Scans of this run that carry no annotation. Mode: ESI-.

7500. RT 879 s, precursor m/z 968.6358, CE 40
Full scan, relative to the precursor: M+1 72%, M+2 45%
<pre>
968.6356, 100
303.2318, 20
89.9519, 4
102.0484, 3
</pre>

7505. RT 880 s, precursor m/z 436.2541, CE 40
<pre>
303.2340, 100
152.9962, 74
132.0133, 73
78.9591, 59
302.3096, 28
422.2228, 18
302.2754, 17
108.9964, 17
153.9994, 17
</pre>

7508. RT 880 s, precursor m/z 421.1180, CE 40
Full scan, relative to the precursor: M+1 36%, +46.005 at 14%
<pre>
421.1184, 100
251.9227, 28
237.8706, 18
233.9115, 16
234.9189, 12
236.8627, 11
261.9447, 11
406.0959, 9
99.9263, 7
246.9203, 5
403.1086, 4
177.9030, 4
235.8917, 4
236.8984, 4
237.9073, 3
302.2741, 3
275.9585, 3
302.3139, 3
235.9268, 3
253.8658, 2
318.0043, 2
176.9292, 2
238.8761, 2
115.9214, 2
239.8855, 2
185.1897, 2
244.8959, 2
360.0569, 2
</pre>

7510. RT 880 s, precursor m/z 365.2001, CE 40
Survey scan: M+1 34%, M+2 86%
<pre>
120.9773, 100
365.2001, 26
138.9875, 24
302.2897, 10
119.9807, 6
347.1907, 4
129.9073, 4
72.9058, 3
55.9317, 3
</pre>

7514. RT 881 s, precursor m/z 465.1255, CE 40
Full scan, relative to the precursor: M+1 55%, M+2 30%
<pre>
116.9290, 100
465.1254, 93
421.1176, 69
251.9225, 22
59.0140, 14
302.3089, 13
142.9254, 13
234.9208, 13
406.0943, 13
236.8623, 13
343.1420, 12
99.9265, 11
417.0909, 7
233.9110, 7
447.1106, 7
237.8696, 7
</pre>

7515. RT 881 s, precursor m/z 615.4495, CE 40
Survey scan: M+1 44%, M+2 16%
<pre>
279.2338, 100
302.2780, 3
302.3111, 2
</pre>

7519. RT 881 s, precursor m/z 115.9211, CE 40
<pre>
115.9210, 100
99.9261, 39
100.9262, 1
</pre>

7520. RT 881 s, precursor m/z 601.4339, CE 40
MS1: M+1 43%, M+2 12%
<pre>
279.2338, 100
</pre>

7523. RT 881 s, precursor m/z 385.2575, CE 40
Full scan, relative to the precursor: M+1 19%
<pre>
303.2335, 100
59.0141, 67
105.0176, 34
279.2338, 28
302.2996, 8
259.2447, 6
61.0181, 6
280.2355, 5
110.8729, 5
369.9077, 5
343.9983, 5
243.1028, 4
</pre>

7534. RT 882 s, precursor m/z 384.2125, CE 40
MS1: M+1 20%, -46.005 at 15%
<pre>
59.0140, 100
60.0175, 12
324.1930, 9
302.2939, 5
61.0183, 4
104.0212, 3
279.2328, 2
323.1906, 2
</pre>

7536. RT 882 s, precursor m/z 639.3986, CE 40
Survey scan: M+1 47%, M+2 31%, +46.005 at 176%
<pre>
395.1755, 100
639.3995, 35
363.1494, 33
78.9592, 18
579.2038, 14
379.1440, 7
101.0250, 5
303.2332, 5
224.9725, 4
302.2834, 3
623.3613, 2
</pre>

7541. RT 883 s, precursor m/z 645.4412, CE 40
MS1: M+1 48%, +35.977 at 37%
<pre>
96.9603, 100
302.2783, 41
365.2020, 38
302.3119, 26
401.2354, 24
241.8281, 23
120.9779, 22
289.7448, 22
519.8912, 20
187.7915, 19
87.0640, 17
180.0000, 16
</pre>

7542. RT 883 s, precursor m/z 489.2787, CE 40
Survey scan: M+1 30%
<pre>
283.1113, 100
267.0802, 8
300.0771, 5
</pre>

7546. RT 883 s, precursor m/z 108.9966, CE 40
<pre>
76.9703, 100
108.9966, 31
94.9810, 27
60.9753, 7
90.9860, 6
</pre>

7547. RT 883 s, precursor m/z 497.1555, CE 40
<pre>
437.1341, 100
243.8654, 28
455.1418, 27
239.9069, 23
393.1455, 20
252.9825, 18
241.8852, 17
152.9690, 15
225.8902, 13
410.1068, 12
302.3031, 12
371.7072, 9
118.1591, 9
80.9698, 9
248.1124, 9
</pre>

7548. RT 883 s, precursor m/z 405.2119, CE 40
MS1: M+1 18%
<pre>
405.2128, 100
391.1969, 43
302.2912, 40
323.1875, 19
91.0962, 9
371.8776, 8
</pre>

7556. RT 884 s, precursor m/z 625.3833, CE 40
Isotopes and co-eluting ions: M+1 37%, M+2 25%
<pre>
381.1601, 100
363.1500, 33
625.3818, 19
303.2346, 8
365.1281, 7
210.9558, 7
609.3459, 3
302.3024, 2
</pre>

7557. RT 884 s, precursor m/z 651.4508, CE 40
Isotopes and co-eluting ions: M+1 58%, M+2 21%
<pre>
329.2489, 100
302.2874, 12
329.2065, 7
547.5322, 5
255.2346, 4
172.9641, 4
285.2584, 4
633.3242, 4
285.7003, 4
78.9594, 4
</pre>

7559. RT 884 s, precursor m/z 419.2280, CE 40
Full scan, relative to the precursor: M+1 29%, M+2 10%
<pre>
405.2131, 100
419.2275, 95
175.0229, 22
302.2861, 18
305.8853, 15
64.9950, 14
81.0934, 13
</pre>

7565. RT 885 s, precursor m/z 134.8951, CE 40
<pre>
134.8951, 100
99.9262, 5
120.9772, 3
117.9196, 1
125.1435, 1
</pre>

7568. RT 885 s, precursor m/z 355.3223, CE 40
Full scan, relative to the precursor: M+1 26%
<pre>
355.3228, 100
302.2844, 2
</pre>

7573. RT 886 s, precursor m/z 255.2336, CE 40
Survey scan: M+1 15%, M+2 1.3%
<pre>
255.2335, 100
255.1687, 1
255.3169, 1
</pre>

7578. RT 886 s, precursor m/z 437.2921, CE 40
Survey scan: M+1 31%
<pre>
59.0140, 100
78.9592, 64
152.9957, 29
368.1262, 22
248.2257, 20
</pre>

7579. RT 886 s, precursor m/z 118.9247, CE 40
<pre>
118.9247, 100
101.9242, 6
99.9259, 3
102.9298, 1
</pre>

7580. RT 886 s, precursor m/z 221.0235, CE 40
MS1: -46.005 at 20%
<pre>
221.0240, 100
89.0025, 10
177.0177, 4
87.0067, 3
105.8457, 3
109.9557, 3
83.8784, 3
</pre>

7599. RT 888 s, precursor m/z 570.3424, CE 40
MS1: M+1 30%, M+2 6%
<pre>
409.2380, 100
152.9963, 98
78.9593, 90
255.2341, 66
435.2514, 23
340.6760, 15
438.2511, 15
520.6317, 14
213.9646, 13
268.1791, 13
309.9165, 13
309.9554, 12
403.7318, 12
</pre>

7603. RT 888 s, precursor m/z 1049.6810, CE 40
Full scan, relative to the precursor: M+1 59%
<pre>
480.3104, 100
255.2339, 98
78.9593, 16
224.0694, 8
554.3412, 4
152.9961, 3
480.3922, 3
168.0435, 2
480.2296, 2
</pre>

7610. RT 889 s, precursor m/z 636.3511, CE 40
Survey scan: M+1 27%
<pre>
59.0141, 100
141.0175, 97
259.9728, 10
323.7692, 10
215.8061, 9
205.2607, 8
87.9166, 8
267.0714, 8
</pre>

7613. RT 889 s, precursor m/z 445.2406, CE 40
<pre>
445.2391, 100
302.3002, 28
142.9245, 10
149.1374, 10
186.8768, 9
73.0788, 9
345.3389, 8
174.9521, 8
290.2171, 8
303.1680, 7
97.0727, 7
</pre>

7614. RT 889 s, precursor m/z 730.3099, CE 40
<pre>
302.2974, 100
234.9763, 74
59.0140, 72
255.2349, 56
78.9594, 39
436.0203, 26
220.8361, 24
</pre>

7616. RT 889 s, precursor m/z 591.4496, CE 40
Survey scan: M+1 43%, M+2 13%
<pre>
255.2338, 100
</pre>

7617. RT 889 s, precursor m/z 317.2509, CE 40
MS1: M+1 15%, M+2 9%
<pre>
317.2492, 100
116.9292, 24
302.2968, 18
59.0142, 14
</pre>

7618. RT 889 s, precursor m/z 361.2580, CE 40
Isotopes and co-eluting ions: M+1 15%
<pre>
105.0175, 100
255.2336, 50
302.2782, 12
104.0214, 9
256.2375, 9
255.2614, 6
357.6610, 4
320.7273, 4
210.0179, 4
58.0827, 3
118.0323, 3
152.8818, 3
</pre>

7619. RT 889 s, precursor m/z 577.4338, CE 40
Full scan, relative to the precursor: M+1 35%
<pre>
255.2339, 100
302.2907, 3
</pre>

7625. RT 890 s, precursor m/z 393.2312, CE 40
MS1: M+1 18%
<pre>
149.0092, 100
393.2329, 92
379.2159, 84
303.1823, 38
361.2049, 29
167.0199, 18
78.9592, 8
377.2032, 7
287.1523, 6
302.2832, 5
120.0295, 5
134.9942, 5
92.0099, 5
80.9758, 4
146.1040, 4
</pre>

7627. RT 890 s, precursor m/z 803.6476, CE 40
<pre>
255.2338, 100
547.4021, 4
</pre>

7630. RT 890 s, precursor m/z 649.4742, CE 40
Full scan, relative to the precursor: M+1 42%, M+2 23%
<pre>
255.2337, 100
302.3097, 7
302.2662, 3
393.2299, 2
175.7989, 2
</pre>

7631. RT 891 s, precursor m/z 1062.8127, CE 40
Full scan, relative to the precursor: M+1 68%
<pre>
255.2339, 100
792.5584, 98
303.2333, 56
281.2496, 34
78.9592, 12
302.2924, 10
115.9212, 9
305.2467, 4
168.0431, 4
336.3821, 3
545.7347, 3
82.9329, 3
359.2238, 3
358.9173, 3
124.0802, 3
</pre>

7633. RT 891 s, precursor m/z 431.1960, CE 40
<pre>
255.2339, 100
431.1960, 74
59.0140, 65
404.1696, 7
160.9365, 6
142.9253, 5
175.0223, 5
360.1842, 4
302.2838, 4
116.9286, 4
90.9339, 3
89.9261, 3
421.9182, 3
132.9432, 3
57.9356, 3
95.0776, 3
74.9612, 2
57.0058, 2
174.1000, 2
</pre>

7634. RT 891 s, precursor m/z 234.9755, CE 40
<pre>
59.0140, 100
207.9524, 5
234.9767, 4
148.9395, 4
</pre>

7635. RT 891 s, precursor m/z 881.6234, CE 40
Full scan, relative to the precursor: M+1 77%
<pre>
381.1601, 100
625.3818, 84
363.1497, 33
302.2744, 9
255.2335, 9
365.1292, 8
210.9559, 6
302.3152, 5
609.3515, 3
467.5232, 3
</pre>

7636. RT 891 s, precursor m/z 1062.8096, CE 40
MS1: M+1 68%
<pre>
792.5559, 100
255.2339, 93
303.2339, 62
281.2494, 42
78.9593, 15
506.3285, 6
115.9216, 6
305.2513, 6
302.2934, 6
792.3904, 5
88.0627, 4
329.1930, 3
189.1271, 3
224.0705, 3
222.7668, 3
448.3403, 3
314.0681, 3
306.3545, 3
168.0432, 3
78.9037, 3
</pre>

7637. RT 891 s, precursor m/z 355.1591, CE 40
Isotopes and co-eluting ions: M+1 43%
<pre>
355.1594, 100
116.9290, 98
99.9263, 48
115.9214, 32
302.2999, 11
77.0218, 9
255.2342, 5
81.9525, 3
149.1368, 3
171.0027, 3
</pre>

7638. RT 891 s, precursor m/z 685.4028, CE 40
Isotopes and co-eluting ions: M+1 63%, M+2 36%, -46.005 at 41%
<pre>
381.1600, 100
625.3853, 59
363.1489, 38
441.1277, 18
423.1157, 10
365.1294, 9
210.9544, 9
172.9767, 8
282.7922, 7
86.9003, 6
250.7939, 6
</pre>

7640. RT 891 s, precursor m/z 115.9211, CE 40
<pre>
115.9210, 100
99.9261, 39
100.9263, 1
</pre>

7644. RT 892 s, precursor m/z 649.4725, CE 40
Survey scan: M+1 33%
<pre>
255.2337, 100
302.2745, 5
302.3147, 3
393.2348, 2
</pre>

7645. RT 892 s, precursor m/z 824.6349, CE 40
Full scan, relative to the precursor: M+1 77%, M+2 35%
<pre>
255.2338, 100
824.6349, 88
256.2366, 10
302.2962, 10
480.3073, 7
329.2489, 5
78.9592, 4
206.0048, 3
554.1527, 3
72.9839, 3
132.0093, 3
</pre>

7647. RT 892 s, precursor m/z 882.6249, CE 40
<pre>
626.3844, 100
381.1604, 99
382.1618, 74
363.1500, 39
625.3841, 33
364.1509, 25
302.3076, 13
210.9560, 12
255.2341, 11
302.2738, 10
604.3658, 10
365.1292, 9
363.1927, 8
846.8625, 8
363.1042, 7
255.8532, 7
</pre>

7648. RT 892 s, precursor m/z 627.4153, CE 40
<pre>
627.4138, 100
255.2340, 93
383.1586, 61
382.1619, 31
115.9211, 23
365.1501, 20
381.1611, 18
59.0140, 15
305.2483, 15
130.9445, 11
116.9212, 9
131.9444, 7
364.1503, 7
236.8134, 5
68.0768, 5
50.9306, 4
142.0190, 4
235.8358, 4
50.9918, 4
</pre>

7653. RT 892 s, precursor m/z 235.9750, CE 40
<pre>
59.0140, 100
191.9843, 7
235.9737, 4
208.9511, 3
60.0175, 2
</pre>

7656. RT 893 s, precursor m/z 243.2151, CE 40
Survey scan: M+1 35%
<pre>
243.2157, 100
142.9256, 19
227.1837, 14
141.9287, 10
70.0430, 3
62.0763, 2
</pre>

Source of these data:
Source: Mus musculus
Instrument: Thermo Q Exactive HF hybrid Orbitrap
Study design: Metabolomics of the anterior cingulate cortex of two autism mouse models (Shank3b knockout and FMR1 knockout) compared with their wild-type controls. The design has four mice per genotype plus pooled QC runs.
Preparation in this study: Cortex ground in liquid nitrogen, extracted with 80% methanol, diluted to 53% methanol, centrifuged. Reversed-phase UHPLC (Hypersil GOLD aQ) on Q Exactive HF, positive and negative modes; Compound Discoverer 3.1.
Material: anterior cingulate cortex
Genotype: Shank3b knockout
Sample: sample source: Anterior Cingulate Cortex; chromatography: Reversed phase; Thermo Hypersil GOLD aQ (100 x 2.1mm,1.9um)
Title: Metabolic analysis of Anterior Cingulate Cortex in two Autism Spectrum Disorder mouse models
